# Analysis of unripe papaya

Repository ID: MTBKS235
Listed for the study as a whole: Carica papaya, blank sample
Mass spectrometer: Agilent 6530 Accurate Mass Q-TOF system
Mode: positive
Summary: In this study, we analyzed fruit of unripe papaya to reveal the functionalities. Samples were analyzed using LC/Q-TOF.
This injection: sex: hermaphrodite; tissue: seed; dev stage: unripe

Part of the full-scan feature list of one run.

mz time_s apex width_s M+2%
427.306 2052 1.3e3 3 -
304.245 2053 2.4e3 5 -
358.290 2053 1.7e3 2 -
228.195 2054 2.9e3 19 -
369.425 2054 1.2e3 4 -
130.049 2056 1.6e3 27 -
427.305 2056 2.1e3 3 -
477.361 2057 1.4e3 7 -
508.253 2057 1.4e3 5 -
369.165 2058 2.9e3 5 -
193.142 2058 1.4e3 8 -
759.218 2058 1.2e3 1 -
452.324 2059 1.7e3 30 -
534.277 2059 1.3e3 5 -
589.285 2059 1.6e3 5 -
244.189 2059 1.4e3 15 -
230.244 2059 1.3e3 14 -
658.505 2059 1.2e3 6 -
249.109 2059 1.2e3 3 -
226.178 2060 1.3e3 17 -
451.356 2060 1.2e3 24 -
405.301 2061 2.0e3 6 -
584.480 2061 1.7e3 7 -
117.090 2061 1.7e3 20 -
457.268 2061 1.4e3 19 -
369.422 2061 1.3e3 8 -
340.233 2062 1.8e3 5 -
422.341 2062 3.5e3 6 -
281.261 2062 1.6e3 9 -
304.291 2062 1.2e3 4 -
387.306 2062 2.6e3 7 -
281.265 2062 1.7e3 3 -
436.358 2063 1.6e3 5 -
443.275 2063 1.8e3 6 -
405.309 2064 2.1e3 6 -
477.361 2064 1.4e3 4 -
240.129 2064 1.3e3 4 -
207.160 2064 1.2e3 6 -
304.246 2064 1.4e3 8 -
158.152 2064 1.4e3 8 -
205.139 2064 1.2e3 6 -
449.331 2065 1.4e3 8 -
398.232 2065 1.5e3 4 -
404.236 2065 1.2e3 3 -
427.365 2066 1.7e3 3 -
304.292 2066 1.2e3 2 -
457.271 2068 1.4e3 12 -
759.215 2068 1.3e3 16 -
450.353 2068 3.3e3 26 -
230.245 2069 1.4e3 6 -
441.297 2070 3.0e3 24 -
614.477 2070 1.3e3 14 -
172.096 2070 2.1e3 5 -
371.097 2070 1.9e3 3 -
223.062 2070 1.5e3 3 -
297.080 2070 1.7e3 6 -
447.114 2071 1.5e3 5 -
445.115 2071 4.0e3 5 -
371.099 2071 2.2e3 3 -
446.116 2071 2.1e3 5 -
193.143 2071 1.5e3 21 -
488.389 2071 1.5e3 8 -
223.065 2071 1.4e3 3 -
112.085 2072 1.9e3 55 -
570.455 2072 1.3e3 3 -
207.160 2072 1.2e3 5 -
477.362 2073 2.0e3 16 -
424.357 2073 1.2e3 12 -
269.263 2073 2.6e3 6 -
355.281 2074 2.6e3 5 -
419.470 2074 2.5e3 4 -
127.146 2074 1.3e3 10 -
172.098 2074 2.9e3 5 -
421.319 2074 3.2e3 12 -
372.308 2074 2.4e3 6 -
748.565 2074 1.2e3 5 -
775.593 2074 2.6e3 5 26
269.171 2074 2.2e3 6 -
488.391 2074 1.9e3 10 -
309.163 2074 1.2e3 6 -
304.218 2074 1.2e3 2 -
130.049 2075 2.2e3 42 -
205.083 2075 1.8e3 20 -
304.294 2075 1.2e3 10 -
664.452 2075 1.9e3 17 -
226.177 2075 1.5e3 6 -
275.163 2075 1.2e3 4 -
158.081 2076 1.4e3 29 -
280.260 2076 2.3e3 7 -
427.370 2076 1.9e3 7 -
275.159 2076 1.3e3 7 -
280.162 2076 1.2e3 7 -
228.194 2076 3.4e3 12 -
172.096 2076 2.6e3 5 -
369.424 2076 1.7e3 10 -
244.188 2076 1.4e3 12 -
570.452 2077 1.5e3 11 -
392.284 2077 1.9e3 11 -
155.149 2077 1.2e3 1 -
663.448 2078 3.5e3 16 -
226.179 2078 1.6e3 6 -
427.306 2078 1.4e3 3 -
112.038 2078 1.3e3 9 -
207.159 2078 1.2e3 3 -
240.130 2078 1.3e3 11 -
457.272 2079 1.3e3 9 -
398.229 2079 2.0e3 25 -
382.438 2079 1.2e3 5 -
427.309 2080 1.3e3 4 -
205.088 2080 1.3e3 2 -
342.399 2081 2.1e3 6 -
199.167 2081 1.4e3 8 -
452.338 2082 1.8e3 4 -
261.109 2082 2.8e3 12 -
450.355 2082 2.7e3 10 -
419.473 2082 1.4e3 1 -
570.456 2082 1.6e3 7 -
353.321 2082 1.6e3 8 -
410.366 2083 1.4e3 11 -
441.301 2083 2.5e3 20 -
526.427 2083 2.3e3 13 -
452.332 2083 1.7e3 1 -
199.166 2084 1.3e3 8 -
369.426 2084 1.6e3 5 -
404.159 2085 1.4e3 5 -
427.369 2085 1.4e3 7 -
117.091 2086 1.4e3 19 -
336.304 2086 1.3e3 4 -
392.280 2087 1.3e3 2 -
759.218 2087 1.6e3 22 -
312.359 2087 2.4e3 30 -
127.071 2087 1.6e3 23 -
270.166 2087 1.2e3 5 -
226.178 2087 1.2e3 3 -
405.296 2088 1.4e3 9 -
244.188 2088 1.2e3 17 -
326.302 2088 3.1e3 6 -
172.097 2088 1.9e3 7 -
230.245 2089 1.4e3 11 -
336.296 2089 2.3e3 5 -
427.309 2090 1.3e3 2 -
304.294 2090 1.3e3 10 -
155.149 2090 1.2e3 10 -
482.400 2092 2.9e3 13 -
452.325 2092 1.4e3 2 -
357.239 2092 4.0e3 5 -
130.157 2092 1.8e3 37 -
207.159 2092 1.2e3 12 -
137.059 2092 2.1e3 6 -
427.364 2092 1.5e3 3 -
193.132 2093 1.8e3 3 -
245.115 2093 1.2e3 6 -
392.288 2093 1.3e3 6 -
226.178 2093 1.3e3 14 -
281.154 2093 1.2e3 7 -
343.208 2094 3.2e3 4 -
172.096 2094 2.6e3 28 -
240.130 2094 1.2e3 2 -
193.138 2094 1.6e3 4 -
178.127 2094 1.4e3 6 -
440.361 2094 1.2e3 2 -
403.229 2095 2.1e3 49 -
449.333 2095 1.6e3 15 -
352.314 2095 2.0e3 11 -
284.327 2095 1.3e3 12 -
453.318 2096 2.2e3 9 -
438.374 2097 3.8e3 13 -
228.194 2097 3.0e3 28 -
256.259 2097 1.6e3 6 -
419.469 2098 1.5e3 2 -
392.284 2098 1.3e3 17 -
366.403 2100 1.3e3 9 -
427.370 2100 1.5e3 6 -
360.058 2101 1.9e3 3 -
205.084 2101 1.9e3 20 -
694.490 2101 1.5e3 25 -
452.328 2101 1.5e3 2 -
405.296 2101 1.2e3 11 -
193.143 2102 1.6e3 2 -
122.094 2103 1.3e3 19 -
377.321 2103 1.3e3 12 -
394.348 2104 4.1e3 14 -
333.296 2104 1.7e3 10 -
441.298 2104 2.6e3 13 -
452.320 2105 1.7e3 6 -
107.069 2105 3.1e3 13 -
207.158 2106 1.2e3 10 -
399.233 2106 1.2e3 1 -
419.471 2106 1.7e3 4 -
289.269 2107 2.1e3 11 -
441.301 2108 2.0e3 2 -
427.310 2108 1.3e3 3 -
151.095 2108 1.7e3 15 -
392.283 2109 1.2e3 2 -
441.293 2109 2.5e3 1 -
449.326 2109 1.4e3 5 -
261.107 2109 2.4e3 19 -
419.469 2109 1.9e3 2 -
493.352 2109 1.3e3 3 -
306.296 2110 1.8e3 13 -
